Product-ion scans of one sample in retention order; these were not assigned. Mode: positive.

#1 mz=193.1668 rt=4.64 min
mass,I
193.1706,100
193.1015,19
193.0669,5
192.1551,12
192.0663,27

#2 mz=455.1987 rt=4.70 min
mass,I
453.3098,28
453.2640,15
435.2639,9
419.2705,16
398.1048,14
396.1614,13
383.2290,4
348.1037,12
346.2080,6
340.2290,14
316.1468,11
310.1130,27
308.1436,23
308.1226,28
297.8631,10
285.1654,11
285.1142,18
280.1465,100
266.1319,20
247.1141,9
233.0787,17
230.2574,17
229.1229,14
220.1511,21
215.1483,15
213.1233,13
212.1008,13
205.0934,10
192.0630,20
185.0684,22
169.1391,6
167.0619,40
165.1124,10
127.0349,17

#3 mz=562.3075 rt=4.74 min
mass,I
560.3297,12
555.3187,12
540.2997,15
474.2073,12
455.2392,12
439.2344,13
405.7128,13
392.2346,23
389.2203,20
355.1599,16
350.1602,17
345.1808,38
344.1778,100
342.1861,26
341.1785,14
339.9614,12
314.1859,15
296.1670,33
295.1619,92
295.1277,23
277.1010,15
273.1094,13
266.1630,14
245.1242,40
229.1083,12
228.1067,19
227.1051,32
218.1302,14
217.1271,36
205.1326,11
199.1465,48
171.1437,19
171.1310,14
170.1208,12
119.0635,13
118.0869,66

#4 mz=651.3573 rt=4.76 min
mass,I
538.2875,13
537.2787,22
536.3098,42
463.0426,15
439.2403,18
423.2052,22
414.2641,12
413.1569,13
369.1711,16
345.1784,17
327.2095,33
326.2031,100
326.1653,52
320.9753,15
310.2225,39
309.0758,13
300.2485,16
299.1773,27
298.1678,48
273.1182,13
263.1383,11
247.0602,11
244.1297,56
233.0954,13
231.0842,64
230.1029,13
229.1594,30
229.1349,13
227.1011,12
225.0762,12
216.1530,18
213.0510,12
212.1094,16
211.1365,51
183.1482,15
143.0516,18

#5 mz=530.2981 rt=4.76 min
mass,I
530.2953,55
512.2373,14
511.0589,7
510.2625,18
439.1975,5
382.3224,13
380.1536,11
376.2086,16
376.1862,12
369.2520,6
369.1966,17
367.1547,17
359.1577,8
359.1264,15
353.0948,9
353.0420,16
351.1246,21
348.1059,21
302.1538,16
287.1152,24
280.2179,26
263.0977,21
255.1131,20
247.1423,11
245.1209,21
244.1275,20
233.0724,12
230.1567,17
229.1546,100
225.1112,17
211.0475,13
174.1297,24
132.0982,24
116.0748,26

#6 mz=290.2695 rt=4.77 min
mass,I
290.2680,100
274.0396,7
268.0909,11
252.1442,12
251.1353,24
244.0343,10
243.2621,8
242.2469,10
242.2171,9
235.1986,9
223.1428,8
116.0663,28
110.0715,18
86.0974,14

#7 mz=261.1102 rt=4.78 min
mass,I
261.1118,100
259.1660,17
235.1669,14
221.0674,23
220.9545,11
175.0953,11
161.0892,14
98.0545,5
82.0238,18

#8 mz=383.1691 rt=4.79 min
mass,I
381.2180,27
376.1766,17
366.2363,25
365.2807,19
364.1908,21
364.1447,5
360.2433,21
347.1988,22
342.1702,19
338.3255,35
326.2114,16
326.1728,24
318.1707,19
308.1310,26
304.2650,7
281.1422,21
280.1461,15
274.2790,7
273.1366,33
273.0743,17
269.1372,39
268.1346,100
266.1218,18
251.1184,5
247.1167,16
233.1394,15
229.1491,56
222.1191,22
215.1373,22
189.0468,29
116.0726,17

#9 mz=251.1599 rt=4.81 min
mass,I
251.1567,100
169.0990,12
109.1018,11

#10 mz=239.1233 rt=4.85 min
mass,I
239.1205,100
216.9192,8
201.1274,7
159.0669,9
105.0302,6

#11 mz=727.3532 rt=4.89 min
mass,I
614.3025,9
613.2906,17
612.3002,26
580.2846,8
573.3036,6
499.1974,10
497.2703,8
495.1586,9
428.1718,8
411.2127,6
403.1536,9
403.1323,7
402.1564,46
375.1652,27
374.1592,100
357.1542,8
337.2231,6
327.2105,20
326.3283,7
326.2100,90
308.0814,8
307.0864,27
302.1081,7
290.0772,8
289.0789,8
279.0777,12
261.0793,58
239.1292,9
229.1496,18
221.9375,7
211.1398,35
183.1459,28
158.0857,9
138.0709,8
117.0770,10
116.0731,12

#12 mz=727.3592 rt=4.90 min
mass,I
727.3583,59
612.2950,24
500.2080,14
499.1998,17
471.1853,6
449.2024,6
403.1699,11
402.1560,27
391.2368,7
375.1629,19
374.1605,89
327.2074,29
326.2048,100
316.8262,7
308.0413,9
307.0845,28
289.0781,12
289.0540,10
279.8688,8
279.0897,11
278.1184,6
275.1099,7
271.1306,6
261.0747,40
260.1562,6
245.1113,10
235.0585,6
233.0801,12
230.1426,6
229.1524,9
217.1348,9
211.1461,21
186.0523,6
183.1538,17
120.0596,7
116.0656,7

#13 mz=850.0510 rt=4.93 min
mass,I
850.0526,62
848.4529,10
808.9903,20
808.0061,100
807.9520,33
781.3557,9
655.9694,15
630.3081,11
625.3104,9
584.2991,14
583.9607,9
564.9703,12
563.9659,23
561.3454,13
555.2596,9
538.1771,12
537.1308,9
472.9541,15
468.0424,11
414.2450,9
392.1566,10
378.2092,12
290.9071,11
288.0582,11
249.9224,9
245.9390,13
245.1173,9
243.1165,14
241.1075,10
238.9458,9
236.9558,9
229.1562,17
211.1475,15
194.0072,11
191.0301,9
187.9435,9

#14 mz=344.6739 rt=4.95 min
mass,I
337.1652,11
336.9264,2
336.1469,29
335.1474,86
335.0710,7
325.1415,5
307.1992,6
293.0909,4
279.1503,6
279.0790,8
275.7571,7
269.1884,3
269.0514,6
268.0684,40
267.0934,14
251.0633,9
250.0491,8
241.0980,5
234.1412,5
233.0347,4
232.0083,4
229.1482,5
228.1165,7
222.0666,4
212.1427,6
211.1452,11
209.0245,5
195.1420,5
131.0896,6
117.0680,12
116.1249,2
116.0700,100
106.0381,7
105.0342,16

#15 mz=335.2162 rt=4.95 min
mass,I
335.2163,100
333.2229,20
322.8831,3
294.1370,7
287.1309,5
277.2178,8
264.1141,22
262.2182,9
237.1422,6
193.0785,14
167.0657,14
120.0833,6
86.1011,11

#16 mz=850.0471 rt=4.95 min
mass,I
850.0404,22
809.0066,16
808.0065,100
807.8970,14
683.7998,9
677.9783,9
675.9595,18
583.9556,7
563.9590,10
523.9358,11
512.0104,9
478.0475,8
471.9634,9
424.2729,7
419.1731,8
400.0726,8
389.9684,12
387.9977,7
364.6583,8
359.9596,8
319.9348,7
317.9359,7
300.0323,8
295.1462,10
262.9027,8
262.1247,8
259.0587,8
258.0980,9
247.9364,10
246.9184,7
239.9599,8
236.9606,14
229.1575,11
228.9013,12
183.1493,8
152.9847,11

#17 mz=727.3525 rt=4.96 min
mass,I
727.3422,37
725.4599,10
710.3240,9
662.3418,9
662.0521,11
613.2939,15
612.2711,30
499.2110,11
486.2609,11
412.2201,9
403.1688,20
402.1624,33
377.1801,10
375.1782,11
374.1635,100
365.1907,9
359.2511,10
351.1237,11
327.2088,24
326.2065,97
326.0833,12
308.0886,12
307.0838,27
298.1488,9
289.0724,13
279.0822,11
262.0885,19
261.0759,44
245.8839,10
230.0945,14
229.1490,44
212.1457,14
211.1458,21
211.1022,9
183.1517,49
116.0740,10

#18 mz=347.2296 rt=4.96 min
mass,I
345.2484,11
339.2161,27
336.1515,97
335.1528,100
306.3062,8
289.1656,20
286.1645,16
270.0779,15
269.0708,53
268.0674,27
265.1112,19
259.0987,14
252.1049,6
251.0687,12
250.0508,28
235.1535,24
234.1459,16
234.0243,14
229.1070,21
223.0652,13
190.1337,15
169.1225,15
164.0401,17
153.0522,31
118.0669,20
116.0729,68
108.0359,21
105.0336,57
86.0988,26

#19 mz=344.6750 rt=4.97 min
mass,I
343.1126,4
342.2599,4
337.1700,3
337.1429,7
336.1513,28
336.1107,2
335.2273,3
335.1461,73
308.1029,4
308.0807,3
307.1844,4
306.2223,4
303.1481,4
301.0925,9
297.8455,4
279.0776,3
270.0754,4
269.0818,12
268.0753,46
264.1028,5
253.0934,3
252.0613,4
251.0634,3
250.0622,13
234.0204,5
231.0752,4
229.1572,4
228.1056,5
222.0365,5
211.1495,6
164.0082,5
132.0982,4
117.0716,5
116.0705,100
86.1169,6
86.0996,4

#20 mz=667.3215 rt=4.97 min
mass,I
665.3277,5
663.3701,8
503.1661,10
488.0338,6
437.1892,6
427.2792,8
416.2098,6
408.2123,8
385.2600,5
373.2722,7
360.1827,11
312.1461,7
303.0885,5
296.1679,6
293.1343,11
293.1099,24
293.0543,8
292.1093,100
265.1398,12
265.1151,6
264.1136,91
264.0377,6
263.1237,13
251.1403,5
245.1157,7
229.1641,10
227.9208,5
217.1321,5
213.0509,5
199.1423,7
197.1199,8
195.0527,8
191.0824,9
184.1290,7
152.8821,8
120.0639,7

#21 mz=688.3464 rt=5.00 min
mass,I
688.3499,21
686.3808,25
609.1865,18
600.9281,15
583.2942,26
575.2648,29
573.2688,82
545.2985,20
534.2275,15
492.1018,20
489.1350,18
461.1933,15
363.1464,46
351.1194,19
336.1468,45
335.1490,77
334.8321,16
327.2153,28
326.2028,73
275.1533,15
268.0676,100
255.1186,15
250.0833,14
243.1140,23
231.1241,16
230.1540,19
230.1096,28
229.1554,15
212.0734,19
211.1439,39
189.0870,23
184.1568,23
183.1443,40
182.0706,20
170.0265,30
159.0811,23

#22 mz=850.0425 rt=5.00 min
mass,I
846.5141,9
834.6623,8
809.0129,27
807.9962,100
768.1993,8
723.1520,10
694.9527,8
680.0999,8
679.3815,9
675.9966,12
675.9700,14
620.9800,9
594.0183,10
583.3230,9
563.9469,14
543.1650,16
503.9528,9
468.1122,9
451.9486,16
428.1508,12
410.2109,14
407.2353,12
399.1399,10
398.7378,10
349.1920,9
344.1621,9
338.1247,8
319.9232,8
304.2094,10
302.1146,25
283.8932,9
254.1764,11
246.1078,10
244.1282,11
239.0902,9
195.1158,9

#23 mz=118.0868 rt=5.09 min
mass,I
118.0846,100
91.2876,4

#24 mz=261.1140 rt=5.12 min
mass,I
261.1103,100
252.0051,5
250.9587,14
220.1067,12
172.1269,21
136.0783,13

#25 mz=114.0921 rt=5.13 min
mass,I
114.0910,100
96.0731,14

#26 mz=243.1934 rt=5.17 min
mass,I
243.1894,100
200.0795,15
196.1187,14
189.1607,22
151.1039,14
123.1163,18
120.0800,11
95.0855,30

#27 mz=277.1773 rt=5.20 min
mass,I
277.1772,100
261.1700,8
258.1802,11
251.0903,7
248.1115,10
236.0903,10
233.1326,9
218.0828,10
217.9800,3
217.0898,13
193.9585,9
82.0293,14

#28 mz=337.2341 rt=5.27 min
mass,I
337.2347,100
335.2792,16
335.2180,22
335.1746,40
335.1426,11
331.2135,7
331.1178,13
312.0205,14
303.1990,20
279.0833,12
273.1755,17
222.1754,10
213.1613,29
153.1012,14
142.9423,11
86.0911,13

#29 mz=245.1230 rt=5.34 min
mass,I
245.1265,100
209.1320,32
197.1052,7
124.0855,5

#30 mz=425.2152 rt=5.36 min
mass,I
425.2131,27
423.2230,8
409.0819,8
389.2283,8
389.0161,8
365.2162,7
346.0835,7
322.1969,6
309.1418,17
308.1430,44
308.0846,8
295.1281,13
294.2494,8
294.1222,18
283.0328,12
281.1378,10
280.1458,100
280.1137,17
280.0756,6
267.1186,8
266.1274,32
263.1436,12
262.1327,9
256.8592,6
233.1717,10
231.1325,12
226.8687,11
215.1354,16
215.1174,10
213.0626,14
212.0836,13
193.1157,8
185.0633,17
181.0805,10
168.0559,11
167.0623,31

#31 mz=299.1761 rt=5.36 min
mass,I
299.1793,100
297.2639,11
297.2353,26
262.9516,6
260.0642,15
258.2340,19
257.2424,20
239.2324,21
239.0982,10
151.0719,15
115.0764,16
97.0669,15

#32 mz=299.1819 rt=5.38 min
mass,I
299.1850,100
281.2538,18
280.8319,19
280.2284,19
275.2569,15
260.9744,15
258.2436,35
257.2393,21
257.1326,22
255.2394,14
247.1951,35
244.2144,22
163.1166,17
95.0830,27

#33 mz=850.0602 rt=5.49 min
mass,I
809.0250,15
808.9933,16
808.0062,100
789.9673,15
760.4368,10
690.5225,11
676.1607,16
675.9867,31
655.9841,11
636.9208,22
627.9761,13
620.6275,24
583.9725,17
563.9841,30
523.4561,11
513.0082,24
493.2562,11
471.9626,22
451.9643,15
451.9318,14
442.7177,11
431.9533,18
411.9388,10
392.0005,10
359.9288,15
341.1671,13
341.0032,12
329.9660,12
320.9716,11
248.9098,13
246.9258,13
236.9632,15
229.1677,24
228.9020,10
186.0390,16
174.0005,17

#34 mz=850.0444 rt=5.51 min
mass,I
850.0361,43
846.4207,7
821.4635,7
810.0103,7
808.9886,19
808.0004,100
675.9730,18
675.8482,6
674.6324,7
617.6481,10
591.9708,6
566.6411,9
564.1053,9
563.9645,7
561.0016,8
542.1958,8
511.1892,10
505.0041,7
441.9686,8
432.9271,6
429.9581,17
424.8033,8
391.0166,7
374.7474,8
330.8446,8
280.9865,7
279.1188,8
266.8761,7
263.0051,6
255.1906,9
248.1294,12
236.9297,6
233.1224,7
224.9178,6
205.1460,10
162.0199,6

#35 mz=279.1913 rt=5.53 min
mass,I
279.1910,100
277.1019,2
267.1251,5
252.9323,6
237.1269,5
234.1833,6
222.2127,9
213.1276,10
191.0788,2
179.0284,6
170.1030,7
168.1138,8
163.1416,5
151.0865,15
133.1026,11

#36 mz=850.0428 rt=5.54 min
mass,I
810.0121,8
809.0013,16
807.9963,100
807.8935,17
807.1292,8
789.9911,7
787.9413,8
739.1243,8
681.6412,7
675.9799,20
675.9476,15
675.7562,10
656.9894,11
639.0076,10
618.2368,7
602.6830,7
597.2979,10
594.0148,7
591.0325,6
544.9599,13
494.2551,7
487.0777,10
452.9299,9
451.9493,13
437.1910,30
359.9451,10
359.9149,10
355.1578,10
344.1801,7
319.9335,12
317.9264,10
314.1493,8
299.9198,7
268.9684,10
256.9154,9
247.9297,6

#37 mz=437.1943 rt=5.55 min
mass,I
437.1905,100
435.3336,6
435.1754,8
435.0480,10
412.7878,12
375.2476,13
355.1606,8
339.2322,12
317.6881,6
304.1734,9
303.1152,8
287.1307,11
277.0726,11
275.2079,9
265.1470,7
245.1233,12
230.1173,11
229.0510,7
212.1383,9
147.0679,21

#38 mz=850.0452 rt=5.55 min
mass,I
850.0517,95
810.0145,36
808.9966,38
808.2844,19
807.9954,100
807.9367,52
767.3334,13
750.3053,16
682.9764,12
676.0096,19
655.9722,26
634.0933,13
565.9376,13
543.9644,26
505.0498,11
485.5684,13
472.9233,11
451.9833,12
451.9453,20
437.1878,79
381.9092,18
376.9620,16
371.9210,13
364.8365,12
359.9394,15
358.9479,11
320.9381,16
314.1378,12
299.9297,17
291.9338,14
289.9343,11
275.9428,13
238.1254,17
236.9583,33
223.1080,15
185.1149,13

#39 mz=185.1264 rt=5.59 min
mass,I
185.1273,100
168.1075,15
144.9677,20
124.0878,21
111.1047,31

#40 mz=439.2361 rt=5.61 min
mass,I
439.2322,19
437.2018,24
426.2934,7
410.8134,9
405.9492,18
345.2076,10
337.7759,11
308.1353,36
308.1065,11
308.0708,12
281.8068,6
281.2440,8
280.1455,100
280.0700,11
279.2179,20
278.1131,10
277.2234,13
275.1779,19
271.0928,6
270.9119,8
265.2173,8
262.1265,12
231.0972,21
224.0475,19
212.0708,16
211.1368,21
185.0763,14
185.0430,18
167.0508,15
167.0057,11

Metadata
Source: Staphylococcus epidermidis
MS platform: maXis
Study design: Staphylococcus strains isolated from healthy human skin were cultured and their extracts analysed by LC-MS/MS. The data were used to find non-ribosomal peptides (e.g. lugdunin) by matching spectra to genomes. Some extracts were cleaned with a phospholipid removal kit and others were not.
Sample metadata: extract: methanol; medium: Tryptic Soy Broth; setting: healthy human skin isolate; material: bacterial culture supernatant extract
Dataset: Staphylococcus healthy skin isolates
